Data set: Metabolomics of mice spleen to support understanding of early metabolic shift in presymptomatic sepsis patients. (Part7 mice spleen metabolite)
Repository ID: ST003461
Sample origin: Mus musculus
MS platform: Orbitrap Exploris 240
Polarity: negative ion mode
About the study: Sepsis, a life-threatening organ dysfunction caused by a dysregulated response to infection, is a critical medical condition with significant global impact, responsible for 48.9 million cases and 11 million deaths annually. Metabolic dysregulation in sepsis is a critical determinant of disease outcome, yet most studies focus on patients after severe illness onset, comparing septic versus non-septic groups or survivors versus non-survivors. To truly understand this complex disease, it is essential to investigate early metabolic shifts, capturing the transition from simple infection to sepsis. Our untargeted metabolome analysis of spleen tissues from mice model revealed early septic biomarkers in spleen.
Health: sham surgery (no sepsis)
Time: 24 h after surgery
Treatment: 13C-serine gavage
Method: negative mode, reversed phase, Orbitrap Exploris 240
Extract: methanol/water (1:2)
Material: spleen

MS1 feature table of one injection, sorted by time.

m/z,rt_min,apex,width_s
207.837,5.93,7.7e4,5
238.858,5.93,7.5e4,6
205.840,5.93,7.0e4,4
456.030,5.93,6.6e4,3
170.833,5.93,6.5e4,6
213.915,5.93,5.7e4,4
354.021,5.94,4.6e5,3
311.107,5.94,3.6e5,4
356.018,5.94,3.0e5,3
558.236,5.94,2.8e5,2
125.873,5.94,2.8e5,5
366.046,5.94,2.7e5,3
302.136,5.94,2.6e5,3
276.102,5.94,2.4e5,3
355.028,5.94,1.6e5,3
284.125,5.94,1.4e5,3
312.079,5.94,1.1e5,3
357.025,5.94,1.0e5,3
219.845,5.94,9.5e4,5
549.212,5.94,9.2e4,2
328.073,5.94,8.7e4,3
297.143,5.94,7.7e4,3
370.084,5.94,6.9e4,3
372.083,5.94,6.9e4,3
475.011,5.94,6.1e4,3
221.843,5.94,6.0e4,5
172.991,5.95,5.0e5,3
459.319,5.95,3.3e5,3
400.170,5.95,2.1e5,3
329.081,5.95,1.8e5,3
319.052,5.95,1.4e5,3
516.341,5.95,1.3e5,3
332.183,5.95,1.3e5,3
343.148,5.95,8.6e4,3
446.176,5.95,7.6e4,3
339.838,5.95,5.6e4,20
102.949,5.96,3.4e5,43
835.433,5.96,2.2e5,3
322.154,5.96,1.9e5,3
542.205,5.96,1.8e5,2
287.125,5.96,1.4e5,3
359.183,5.96,1.2e5,3
367.199,5.96,1.2e5,3
368.159,5.96,1.0e5,3
405.144,5.96,6.9e4,4
349.868,5.96,6.4e4,22
381.037,5.96,5.6e4,3
324.151,5.96,5.5e4,3
358.047,5.98,4.0e5,3
313.049,5.98,3.3e5,3
281.112,5.98,2.7e5,3
349.026,5.98,2.3e5,3
348.018,5.98,2.1e5,3
332.146,5.98,1.9e5,3
359.055,5.98,1.9e5,3
323.125,5.98,1.8e5,3
383.995,5.98,1.5e5,3
380.194,5.98,1.4e5,3
481.242,5.98,1.2e5,3
328.188,5.98,1.2e5,3
343.995,5.98,1.1e5,18
354.052,5.98,1.1e5,2
342.052,5.98,9.9e4,2
334.189,5.98,9.0e4,3
385.992,5.98,7.8e4,3
128.035,5.98,7.3e4,3
322.126,5.98,7.3e4,2
458.980,5.98,7.2e4,3
350.015,5.98,6.8e4,3
427.042,5.98,6.7e4,3
444.196,5.99,1.5e5,3
408.178,5.99,1.1e5,3
413.204,5.99,7.3e4,3
641.847,5.99,5.7e4,3
343.082,5.99,5.6e4,3
350.172,6.00,1.0e5,5
643.379,6.00,1.0e5,3
721.307,6.00,7.8e4,3
344.031,6.01,2.7e5,3
267.081,6.01,2.6e5,3
345.039,6.01,2.3e5,3
210.077,6.01,1.6e5,3
183.114,6.01,1.0e5,3
513.220,6.01,1.0e5,2
288.156,6.01,7.4e4,4
471.208,6.01,6.2e4,3
393.191,6.01,6.0e4,2
413.026,6.01,5.7e4,3
414.186,6.02,2.6e5,3
267.096,6.02,2.1e5,3
399.111,6.02,1.6e5,2
334.003,6.02,1.5e5,3
335.011,6.02,1.3e5,3
299.034,6.02,1.2e5,3
336.170,6.02,1.2e5,3
546.315,6.02,8.6e4,3
477.128,6.02,7.2e4,3
363.189,6.02,7.1e4,3
291.102,6.03,7.9e4,3
372.062,6.03,7.5e4,3
464.265,6.04,3.0e5,3
308.125,6.04,2.0e5,3
542.281,6.04,1.9e5,3
474.294,6.04,1.9e5,3
491.284,6.04,1.7e5,3
240.135,6.04,1.5e5,3
428.288,6.04,1.3e5,3
323.982,6.04,1.2e5,3
308.138,6.04,1.2e5,3
359.958,6.04,1.0e5,3
386.155,6.04,5.5e4,5
467.201,6.05,4.6e5,3
199.109,6.05,3.3e5,3
321.985,6.05,3.2e5,3
332.014,6.05,3.1e5,3
679.390,6.05,2.7e5,3
129.056,6.05,2.1e5,4
357.961,6.05,1.4e5,3
322.993,6.05,1.2e5,3
520.112,6.05,8.8e4,3
287.016,6.05,8.6e4,3
357.214,6.05,7.6e4,3
269.073,6.05,7.3e4,3
328.019,6.05,6.1e4,3
365.097,6.06,4.2e5,3
350.021,6.06,4.0e5,3
467.263,6.06,3.8e5,3
339.992,6.06,3.2e5,3
503.215,6.06,3.1e5,3
351.029,6.06,2.2e5,3
348.159,6.06,1.8e5,3
375.969,6.06,1.7e5,3
341.000,6.06,1.5e5,3
254.114,6.06,1.3e5,3
319.090,6.06,1.3e5,2
462.151,6.06,1.0e5,3
680.879,6.06,1.0e5,3
581.321,6.06,1.0e5,3
341.989,6.06,9.4e4,3
377.966,6.06,9.2e4,3
407.144,6.06,9.0e4,3
376.976,6.06,8.2e4,3
305.023,6.06,7.4e4,3
419.016,6.06,6.9e4,3
344.182,6.06,6.8e4,3
277.100,6.06,6.4e4,3
641.327,6.06,5.9e4,3
329.183,6.06,5.7e4,3
342.997,6.06,5.7e4,3
692.362,6.08,1.1e5,3
709.328,6.08,7.7e4,3
443.177,6.08,6.6e4,3
433.257,6.08,6.4e4,3
365.159,6.08,6.3e4,3
423.037,6.09,2.3e5,3
316.188,6.09,2.0e5,3
392.108,6.09,1.5e5,3
272.162,6.09,1.4e5,5
413.008,6.09,1.2e5,3
378.039,6.09,1.2e5,3
171.012,6.09,9.3e4,8
430.181,6.09,9.1e4,3
346.102,6.09,7.7e4,3
304.134,6.09,7.1e4,3
741.358,6.10,3.0e5,3
445.054,6.10,2.6e5,3
376.188,6.10,1.5e5,6
302.172,6.10,1.1e5,3
331.061,6.10,1.0e5,3
277.066,6.10,7.3e4,3
455.068,6.10,6.5e4,3
394.056,6.10,6.5e4,3
357.251,6.11,4.7e5,3
444.197,6.11,4.6e5,3
437.053,6.11,1.5e5,3
433.210,6.11,1.4e5,3
628.848,6.11,1.1e5,3
354.021,6.11,1.1e5,2
427.024,6.11,8.5e4,3
366.180,6.11,7.6e4,3
373.070,6.11,7.0e4,11
366.015,6.12,2.5e5,3
623.353,6.12,1.2e5,3
315.117,6.12,9.9e4,5
470.262,6.12,6.0e4,3
396.022,6.13,3.5e5,3
375.121,6.13,2.9e5,3
308.125,6.13,1.8e5,3
320.162,6.13,1.7e5,3
361.053,6.13,8.8e4,3
598.321,6.13,6.0e4,4
463.259,6.13,6.0e4,5
237.101,6.13,5.9e4,5
358.198,6.14,4.4e5,3
491.291,6.14,3.7e5,3
245.114,6.14,3.6e5,3
405.026,6.14,3.2e5,3
360.029,6.14,2.3e5,3
393.191,6.14,8.3e4,2
471.208,6.14,8.2e4,3
419.043,6.14,7.2e4,4
350.000,6.14,7.2e4,3
411.225,6.14,6.8e4,9
349.013,6.15,4.3e5,3
350.172,6.15,4.0e5,3
300.193,6.15,4.0e5,3
348.005,6.15,3.8e5,3
464.165,6.15,3.2e5,3
386.149,6.15,3.0e5,3
521.216,6.15,2.9e5,2
416.194,6.15,2.8e5,3
385.257,6.15,2.3e5,3
328.092,6.15,2.3e5,3
532.163,6.15,2.3e5,3
343.149,6.15,2.2e5,3
286.177,6.15,2.2e5,3
507.097,6.15,1.9e5,3
396.178,6.15,1.9e5,3
457.303,6.15,1.7e5,3
271.070,6.15,1.6e5,3
552.095,6.15,1.6e5,3
370.084,6.15,1.4e5,3
563.111,6.15,1.4e5,3
378.167,6.15,1.3e5,2
338.984,6.15,1.3e5,3
390.016,6.15,1.2e5,3
488.291,6.15,1.2e5,3
413.168,6.15,1.2e5,3
364.188,6.15,1.2e5,3
394.199,6.15,1.1e5,5
265.133,6.15,1.1e5,4
230.153,6.15,1.0e5,3
394.011,6.15,1.0e5,5
431.288,6.15,1.0e5,3
506.944,6.15,9.1e4,3
417.000,6.15,7.4e4,3
312.193,6.15,7.0e4,3
494.944,6.15,5.9e4,3
318.147,6.15,5.8e4,4
328.956,6.15,5.8e4,3
337.977,6.15,5.5e4,3
712.437,6.16,3.1e5,3
364.049,6.16,2.7e5,6
346.209,6.16,2.4e5,3
371.230,6.16,2.4e5,3
329.081,6.16,2.1e5,3
324.133,6.16,1.5e5,2
297.143,6.16,1.5e5,3
558.236,6.16,1.5e5,2
366.215,6.16,1.3e5,3
319.052,6.16,1.2e5,3
300.204,6.16,1.1e5,3
402.149,6.16,1.1e5,3
407.207,6.16,1.1e5,3
372.214,6.16,1.0e5,3
355.028,6.16,1.0e5,3
485.223,6.16,9.9e4,3
145.051,6.16,9.1e4,5
548.208,6.16,8.2e4,2
328.073,6.16,7.7e4,2
357.025,6.16,6.7e4,5
314.134,6.16,5.4e4,4
453.226,6.18,1.9e5,3
465.272,6.18,1.4e5,3
288.157,6.18,1.2e5,3
234.061,6.18,9.4e4,3
258.042,6.18,7.7e4,3
322.141,6.18,7.4e4,6
318.982,6.18,5.9e4,3
148.044,6.19,4.6e5,3
142.051,6.19,4.4e5,3
117.056,6.19,4.3e5,3
381.116,6.19,3.8e5,3
560.114,6.19,2.5e5,2
315.927,6.19,1.3e5,3
330.983,6.19,1.3e5,3
334.977,6.19,1.3e5,3
229.119,6.19,1.3e5,3
289.980,6.19,1.3e5,3
782.406,6.19,1.1e5,4
304.047,6.19,1.0e5,3
279.951,6.19,9.9e4,3
849.449,6.19,9.8e4,3
523.219,6.19,8.8e4,3
317.924,6.19,8.4e4,3
349.102,6.19,8.2e4,3
236.106,6.19,7.2e4,2
325.956,6.19,5.9e4,3
320.086,6.19,5.7e4,3
380.982,6.19,5.6e4,3
531.247,6.20,4.9e5,3
370.002,6.20,4.7e5,4
501.236,6.20,4.5e5,3
354.008,6.20,4.2e5,3
335.034,6.20,3.1e5,3
590.124,6.20,2.9e5,3
359.974,6.20,2.4e5,3
325.005,6.20,2.0e5,3
399.189,6.20,1.9e5,3
303.096,6.20,1.7e5,3
620.135,6.20,1.6e5,3
389.984,6.20,1.5e5,3
570.143,6.20,1.4e5,3
555.152,6.20,1.3e5,3
360.982,6.20,1.3e5,5
333.107,6.20,1.3e5,3
361.971,6.20,1.2e5,3
971.501,6.20,1.2e5,3
391.981,6.20,1.1e5,3
334.026,6.20,9.1e4,3
480.964,6.20,8.8e4,3
390.992,6.20,8.8e4,3
376.037,6.20,8.3e4,3
362.978,6.20,7.6e4,3
433.032,6.20,7.0e4,3
378.036,6.20,6.8e4,4
403.021,6.20,6.2e4,3
327.002,6.20,6.1e4,3
392.989,6.20,6.0e4,3
129.056,6.21,4.6e5,3
272.162,6.21,3.5e5,3
259.130,6.21,3.2e5,3
514.214,6.21,1.1e5,3
436.197,6.21,9.5e4,2
691.817,6.21,8.1e4,3
386.155,6.21,8.1e4,3
400.220,6.21,7.7e4,2
367.044,6.21,6.8e4,3
463.217,6.21,6.7e4,3
392.183,6.22,2.2e5,3
798.917,6.22,1.4e5,3
656.298,6.22,1.0e5,3
647.342,6.22,6.2e4,3
135.902,6.23,4.8e5,7
225.897,6.23,4.7e5,7
790.390,6.23,3.2e5,3
215.869,6.23,2.1e5,7
125.873,6.23,2.0e5,7
416.165,6.23,1.7e5,3
227.894,6.23,1.6e5,7
137.899,6.23,1.3e5,7
302.172,6.23,1.1e5,3
330.167,6.23,1.0e5,3
338.149,6.23,9.1e4,3
219.845,6.23,6.6e4,7
501.218,6.23,5.5e4,3
373.209,6.23,5.5e4,3
261.128,6.24,3.9e5,3
498.342,6.24,1.5e5,3
406.050,6.24,9.1e4,3
400.134,6.24,6.1e4,3
391.199,6.24,5.8e4,3
444.197,6.25,3.6e5,3
366.180,6.25,3.0e5,3
389.183,6.25,2.1e5,3
612.783,6.25,1.5e5,3
315.096,6.25,1.3e5,3
312.193,6.25,1.2e5,3
275.104,6.25,1.1e5,3
392.031,6.25,1.0e5,3
316.152,6.25,1.0e5,4
347.033,6.25,9.9e4,3
460.192,6.25,9.2e4,3
393.200,6.25,8.2e4,3
382.175,6.25,8.2e4,3
376.209,6.25,8.0e4,3
330.204,6.25,7.3e4,3
382.003,6.25,6.0e4,3
396.021,6.25,5.6e4,4
538.300,6.26,2.3e5,3
341.183,6.26,2.0e5,3
458.299,6.26,1.7e5,3
421.246,6.26,5.6e4,4
429.236,6.26,5.5e4,3
164.072,6.28,2.5e5,3
644.306,6.28,1.8e5,3
525.268,6.28,1.8e5,3
158.082,6.28,9.4e4,3
323.125,6.28,9.1e4,3
630.296,6.29,2.3e5,3
301.081,6.29,2.2e5,3
358.198,6.29,1.6e5,3
379.024,6.29,1.5e5,3
378.016,6.29,1.4e5,3
513.341,6.29,1.2e5,3
333.018,6.29,1.0e5,3
449.252,6.29,7.0e4,3
344.219,6.30,3.7e5,3
748.359,6.30,3.4e5,3
273.146,6.30,2.9e5,3
311.943,6.30,2.6e5,3
301.914,6.30,1.3e5,2
372.214,6.30,1.2e5,3
414.186,6.30,1.0e5,4
542.244,6.30,5.5e4,3
300.193,6.31,3.9e5,3
346.198,6.31,2.5e5,3
336.170,6.31,1.6e5,3
362.054,6.31,1.4e5,4
428.288,6.31,1.2e5,3
